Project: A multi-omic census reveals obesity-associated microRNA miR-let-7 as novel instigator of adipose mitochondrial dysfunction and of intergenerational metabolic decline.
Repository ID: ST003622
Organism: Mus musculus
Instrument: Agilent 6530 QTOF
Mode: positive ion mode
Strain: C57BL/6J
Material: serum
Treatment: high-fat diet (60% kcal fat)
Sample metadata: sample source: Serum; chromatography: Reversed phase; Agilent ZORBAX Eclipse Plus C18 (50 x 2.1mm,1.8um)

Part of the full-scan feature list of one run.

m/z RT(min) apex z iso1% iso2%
84.960 4.41 8.6e2 - - -
362.246 4.41 8.6e2 - - -
737.331 4.41 1.9e3 1 39 -
813.903 4.41 1.1e3 2 113 -
238.108 4.41 8.2e2 - - -
784.250 4.41 7.3e2 - - -
479.687 4.42 3.2e3 1 31 -
535.605 4.42 2.7e3 3 89 -
175.036 4.42 1.6e3 - - -
122.965 4.42 1.4e3 - - -
267.045 4.42 1.2e3 - - -
958.367 4.42 1.1e3 1 62 -
104.107 4.42 1.1e3 - - -
334.219 4.42 9.0e2 - - -
223.989 4.42 8.8e2 - - -
815.396 4.42 7.7e2 - - -
473.198 4.42 3.3e3 - - -
429.230 4.42 2.1e3 - - -
813.894 4.42 1.5e3 2 85 -
226.013 4.42 7.7e2 - - -
512.909 4.42 6.7e2 3 82 -
467.193 4.43 3.1e3 - - -
213.111 4.43 1.1e3 - - -
175.133 4.43 1.0e3 - - -
183.099 4.43 7.4e2 - - -
319.173 4.43 3.2e3 - - -
106.086 4.43 2.0e3 - - -
297.189 4.43 1.4e3 - - -
955.414 4.43 1.3e3 - - -
215.242 4.43 1.2e3 - - -
261.981 4.43 1.1e3 - - -
115.077 4.43 9.1e2 - - -
175.129 4.43 8.5e2 - - -
626.302 4.43 8.0e2 - - -
172.959 4.43 7.4e2 - - -
167.032 4.44 2.6e3 - - -
421.204 4.44 2.1e3 - - -
459.281 4.44 1.7e3 - - -
670.390 4.44 1.5e3 - - -
98.983 4.44 9.9e2 - - -
419.315 4.44 9.1e2 - - -
380.192 4.45 2.4e3 1 23 -
158.963 4.45 2.3e3 - - -
389.215 4.45 2.2e3 - - -
268.118 4.45 1.2e3 - - -
110.012 4.45 1.2e3 - - -
776.401 4.45 1.1e3 - - -
151.036 4.45 7.9e2 - - -
60.048 4.45 7.8e2 - - -
430.228 4.46 2.1e3 - - -
435.187 4.46 1.7e3 - - -
59.052 4.46 1.4e3 - - -
277.099 4.46 1.1e3 - - -
302.195 4.46 1.0e3 - - -
263.076 4.46 1.0e3 - - -
210.171 4.47 3.7e3 - - -
117.092 4.47 2.9e3 - - -
497.134 4.47 2.0e3 - - -
116.071 4.47 8.5e2 - - -
275.106 4.47 2.0e3 - - -
231.100 4.47 1.6e3 - - -
145.045 4.47 1.2e3 - - -
178.124 4.47 8.8e2 - - -
149.118 4.47 7.1e2 - - -
400.217 4.48 3.9e3 1 22 -
298.127 4.48 3.3e3 - - -
405.173 4.48 3.2e3 - - -
188.072 4.48 1.1e3 - - -
358.197 4.48 6.7e2 - - -
171.099 4.48 1.5e3 - - -
883.448 4.49 3.7e3 - - -
883.285 4.49 3.6e3 3 87 -
757.390 4.49 2.4e3 - - -
158.962 4.49 2.2e3 - - -
883.779 4.49 2.1e3 - - -
328.194 4.49 1.9e3 - - -
511.210 4.49 1.5e3 - - -
223.153 4.49 1.4e3 - - -
757.524 4.49 1.4e3 - - -
473.255 4.49 1.1e3 - - -
757.103 4.49 1.1e3 - - -
757.818 4.49 9.3e2 - - -
195.995 4.49 9.2e2 - - -
109.075 4.49 7.4e2 - - -
410.720 4.49 3.7e3 2 47 -
413.198 4.49 3.7e3 - - -
757.240 4.49 2.0e3 - - -
105.033 4.49 1.7e3 - - -
757.680 4.49 1.6e3 - - -
333.156 4.49 1.5e3 - - -
884.107 4.49 8.2e2 - - -
156.043 4.49 7.0e2 - - -
525.290 4.50 3.9e3 1 40 -
180.066 4.50 3.7e3 - - -
599.339 4.50 1.1e3 - - -
359.135 4.50 1.1e3 - - -
245.139 4.50 9.1e2 - - -
100.157 4.50 8.5e2 - - -
503.306 4.50 9.4e2 - - -
194.139 4.51 1.4e3 - - -
172.956 4.51 1.2e3 - - -
303.148 4.51 1.1e3 - - -
301.133 4.51 9.6e2 - - -
504.265 4.51 7.7e2 - - -
460.275 4.52 3.4e3 1 21 -
90.508 4.52 1.1e3 - - -
465.233 4.52 9.7e2 - - -
514.229 4.52 7.2e2 - - -
114.067 4.52 3.0e3 - - -
140.068 4.52 2.7e3 - - -
254.136 4.52 2.4e3 - - -
60.046 4.52 1.0e3 - - -
303.095 4.52 8.9e2 - - -
149.986 4.52 7.3e2 - - -
358.243 4.53 3.0e3 - - -
432.733 4.53 2.0e3 - - -
283.122 4.53 1.4e3 - - -
932.147 4.53 8.2e2 - - -
435.209 4.53 2.0e3 - - -
136.052 4.53 1.6e3 - - -
474.253 4.53 1.5e3 - - -
479.212 4.53 7.7e2 - - -
263.079 4.53 7.6e2 - - -
282.103 4.54 1.6e3 - - -
346.186 4.54 1.3e3 - - -
446.242 4.54 9.0e2 - - -
412.213 4.54 7.0e2 - - -
539.266 4.54 3.5e3 - - -
775.379 4.54 2.3e3 1 47 -
169.121 4.54 9.4e2 - - -
555.241 4.54 8.1e2 - - -
434.195 4.54 7.7e2 - - -
260.090 4.54 7.3e2 - - -
444.244 4.55 3.3e3 - - -
977.998 4.55 3.1e3 - - -
584.274 4.55 2.3e3 - - -
982.738 4.55 2.0e3 2 87 -
449.201 4.55 1.8e3 - - -
983.484 4.55 1.2e3 - - -
988.488 4.55 1.0e3 - - -
569.313 4.55 3.1e3 1 35 -
977.002 4.55 2.9e3 - - -
982.989 4.55 2.4e3 - - -
937.646 4.55 1.1e3 - - -
232.094 4.55 1.0e3 - - -
757.356 4.55 8.9e2 - - -
940.589 4.55 8.5e2 - - -
931.963 4.55 7.8e2 - - -
991.485 4.55 6.9e2 - - -
134.028 4.56 2.7e3 - - -
982.483 4.56 1.0e3 - - -
937.444 4.56 9.0e2 - - -
145.050 4.56 9.0e2 - - -
915.814 4.56 8.7e2 - - -
990.970 4.56 8.6e2 - - -
782.395 4.56 7.7e2 - - -
904.829 4.57 3.5e3 - - -
780.891 4.57 2.9e3 2 87 -
781.878 4.57 1.7e3 - - -
647.165 4.57 1.6e3 - - -
504.299 4.57 1.5e3 - - -
647.306 4.57 9.8e2 - - -
791.881 4.57 9.4e2 - - -
642.449 4.57 8.9e2 - - -
763.349 4.57 8.0e2 - - -
782.197 4.57 7.3e2 - - -
100.157 4.57 6.8e2 - - -
755.191 4.57 3.7e3 - - -
906.022 4.57 2.8e3 - - -
216.137 4.57 2.4e3 - - -
646.877 4.57 1.9e3 - - -
646.735 4.57 1.4e3 - - -
937.843 4.57 1.1e3 - - -
916.419 4.57 9.7e2 - - -
190.086 4.57 8.1e2 - - -
188.129 4.58 3.1e3 - - -
906.413 4.58 1.2e3 - - -
167.013 4.58 1.1e3 - - -
372.222 4.58 1.0e3 - - -
916.017 4.58 1.0e3 - - -
910.026 4.58 6.8e2 - - -
368.168 4.59 1.1e3 - - -
84.959 4.59 7.8e2 - - -
548.294 4.59 6.9e2 - - -
578.338 4.59 3.8e3 1 26 -
346.186 4.59 3.1e3 - - -
830.429 4.59 3.1e3 2 89 -
957.646 4.59 1.5e3 - - -
841.406 4.59 7.9e2 1 77 -
613.340 4.60 2.4e3 1 23 -
583.292 4.60 1.9e3 - - -
284.205 4.60 1.4e3 - - -
958.038 4.60 1.2e3 - - -
402.266 4.60 1.1e3 - - -
242.072 4.60 9.9e2 - - -
267.175 4.60 7.3e2 - - -
165.091 4.60 4.0e3 - - -
116.071 4.60 3.5e3 - - -
307.033 4.60 2.0e3 - - -
383.114 4.60 1.9e3 - - -
